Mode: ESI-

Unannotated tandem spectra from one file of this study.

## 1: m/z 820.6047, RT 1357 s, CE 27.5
61.9883   100.0, 63.9926   3.3, 68.9958   2.2, 72.9930   3.0, 112.9856   4.3, 255.2332   3.6, 281.2498   2.1

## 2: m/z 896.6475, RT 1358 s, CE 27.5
72.9932   100.0, 112.9858   90.5

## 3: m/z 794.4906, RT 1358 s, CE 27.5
61.9883   100.0, 98.3347   1.7, 125.0975   1.7, 255.2335   1.9

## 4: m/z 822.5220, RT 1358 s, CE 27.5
61.9883   100.0, 72.9931   2.2

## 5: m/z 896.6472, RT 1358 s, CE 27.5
72.9930   100.0, 98.3353   74.9

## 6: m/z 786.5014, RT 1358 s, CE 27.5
61.9883   100.0, 72.9930   3.4, 98.3352   2.0, 112.9859   2.1

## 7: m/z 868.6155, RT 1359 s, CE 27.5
61.9883   100.0, 98.3356   2.4

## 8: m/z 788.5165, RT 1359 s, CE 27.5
61.9883   100.0, 75.0088   1.7, 125.0975   1.8, 255.2341   2.3

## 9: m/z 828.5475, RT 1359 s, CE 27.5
61.9883   100.0, 98.3357   2.5, 255.2339   2.6

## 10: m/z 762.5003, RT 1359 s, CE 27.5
61.9883   100.0, 98.3376   2.1, 125.0972   1.4

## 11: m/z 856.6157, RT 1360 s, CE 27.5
61.9883   100.0, 72.9930   6.3, 75.0087   2.2, 98.3376   1.9

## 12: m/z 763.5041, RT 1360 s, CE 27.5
61.9883   100.0, 97.0657   2.9, 125.0971   9.4, 255.2334   7.5, 281.2490   3.8

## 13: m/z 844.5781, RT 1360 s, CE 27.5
61.9883   100.0

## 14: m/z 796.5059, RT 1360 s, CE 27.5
61.9883   100.0, 98.3367   2.1

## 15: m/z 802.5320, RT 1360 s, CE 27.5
61.9883   100.0, 72.9930   1.1, 98.3346   1.4

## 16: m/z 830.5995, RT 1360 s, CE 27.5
61.9883   100.0, 72.9931   1.9, 98.3351   2.2

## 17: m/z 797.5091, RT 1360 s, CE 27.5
61.9883   100.0, 72.9930   2.1, 125.0975   2.2, 255.2343   3.6

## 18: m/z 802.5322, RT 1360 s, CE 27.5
61.9883   100.0, 98.3325   1.3, 98.3384   1.1

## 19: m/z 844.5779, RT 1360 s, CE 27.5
61.9883   100.0, 98.3339   1.4

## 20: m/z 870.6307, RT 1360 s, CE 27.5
61.9883   100.0

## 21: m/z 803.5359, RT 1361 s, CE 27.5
61.9883   100.0, 75.0088   2.1, 98.3337   1.8, 281.2500   2.2

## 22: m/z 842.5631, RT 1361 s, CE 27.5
61.9883   100.0

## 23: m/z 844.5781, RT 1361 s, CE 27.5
61.9883   100.0

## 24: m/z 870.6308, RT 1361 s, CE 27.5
61.9883   100.0

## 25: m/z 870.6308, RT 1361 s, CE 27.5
61.9883   100.0, 98.3340   1.4

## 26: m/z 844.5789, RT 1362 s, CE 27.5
61.9883   100.0

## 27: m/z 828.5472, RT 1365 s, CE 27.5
61.9883   100.0, 98.3352   2.7

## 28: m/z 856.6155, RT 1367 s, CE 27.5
61.9883   100.0, 98.3357   1.5

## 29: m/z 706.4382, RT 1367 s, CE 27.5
61.9883   100.0, 98.3348   2.8

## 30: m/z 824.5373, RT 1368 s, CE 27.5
61.9883   100.0, 98.3345   2.2

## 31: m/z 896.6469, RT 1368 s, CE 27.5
72.9930   68.0, 98.3343   100.0

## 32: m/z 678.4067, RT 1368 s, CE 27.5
61.9883   100.0, 98.3330   2.7

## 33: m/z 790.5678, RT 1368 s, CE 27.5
61.9883   100.0, 255.2343   2.0

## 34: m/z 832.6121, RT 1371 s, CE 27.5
61.9883   100.0, 98.3334   3.6

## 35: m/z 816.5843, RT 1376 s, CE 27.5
61.9883   100.0, 98.3359   1.6

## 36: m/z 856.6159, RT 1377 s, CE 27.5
61.9883   100.0, 72.9931   5.8

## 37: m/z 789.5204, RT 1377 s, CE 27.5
61.9883   100.0, 98.3339   4.2

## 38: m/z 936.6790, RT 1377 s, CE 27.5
98.3346   100.0, 146.9658   93.2

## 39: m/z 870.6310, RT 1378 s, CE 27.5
61.9883   100.0

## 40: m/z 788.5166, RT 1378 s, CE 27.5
61.9883   100.0, 69.5184   1.9, 98.3365   2.5

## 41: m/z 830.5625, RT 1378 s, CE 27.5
61.9883   100.0, 98.3348   1.9

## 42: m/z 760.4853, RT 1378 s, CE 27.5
61.9883   100.0, 98.3354   1.4, 125.0973   1.2

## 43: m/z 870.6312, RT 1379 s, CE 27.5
61.9883   100.0, 98.3369   1.4

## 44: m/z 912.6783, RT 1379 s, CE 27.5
69.8450   100.0

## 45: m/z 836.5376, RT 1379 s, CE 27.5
61.9883   100.0, 98.3346   2.0, 125.0973   2.5, 255.2340   2.5

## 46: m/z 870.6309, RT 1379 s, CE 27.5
61.9883   100.0

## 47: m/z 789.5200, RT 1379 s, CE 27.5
61.9883   100.0, 125.0976   3.3, 281.2488   4.3

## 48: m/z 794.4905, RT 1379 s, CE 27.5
61.9883   100.0, 125.0972   2.5, 255.2324   2.1, 281.2487   1.5

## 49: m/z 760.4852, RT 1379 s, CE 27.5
61.9883   100.0

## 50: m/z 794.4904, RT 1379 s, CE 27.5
61.9883   100.0, 125.0972   6.5, 255.2331   3.2, 269.2117   2.1, 281.2480   3.1, 295.2267   1.8

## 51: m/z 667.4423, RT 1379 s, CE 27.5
61.9883   50.5, 111.0816   35.7, 125.0974   43.4, 171.1019   40.6, 255.2325   100.0

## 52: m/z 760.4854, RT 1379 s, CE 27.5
61.9883   100.0

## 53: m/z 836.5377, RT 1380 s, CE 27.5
61.9883   100.0, 98.3351   1.2

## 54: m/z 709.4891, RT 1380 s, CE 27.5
61.9883   100.0, 69.0345   30.1, 125.0972   31.2, 171.1027   29.7, 187.0975   26.6, 281.2487   37.8

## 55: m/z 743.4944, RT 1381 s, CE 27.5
61.9883   100.0, 98.3368   15.3, 125.0972   25.2

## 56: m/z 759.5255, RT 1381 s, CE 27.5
61.9883   100.0, 87.0088   2.5, 125.0971   2.6, 171.1029   2.8, 255.2321   3.0

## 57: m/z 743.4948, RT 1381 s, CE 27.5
61.9883   100.0, 111.0814   17.2, 125.0973   30.5, 255.2325   30.2

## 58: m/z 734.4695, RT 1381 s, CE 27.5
61.9883   100.0

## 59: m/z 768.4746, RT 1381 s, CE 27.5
61.9883   100.0

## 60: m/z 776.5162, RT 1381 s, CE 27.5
61.9883   100.0
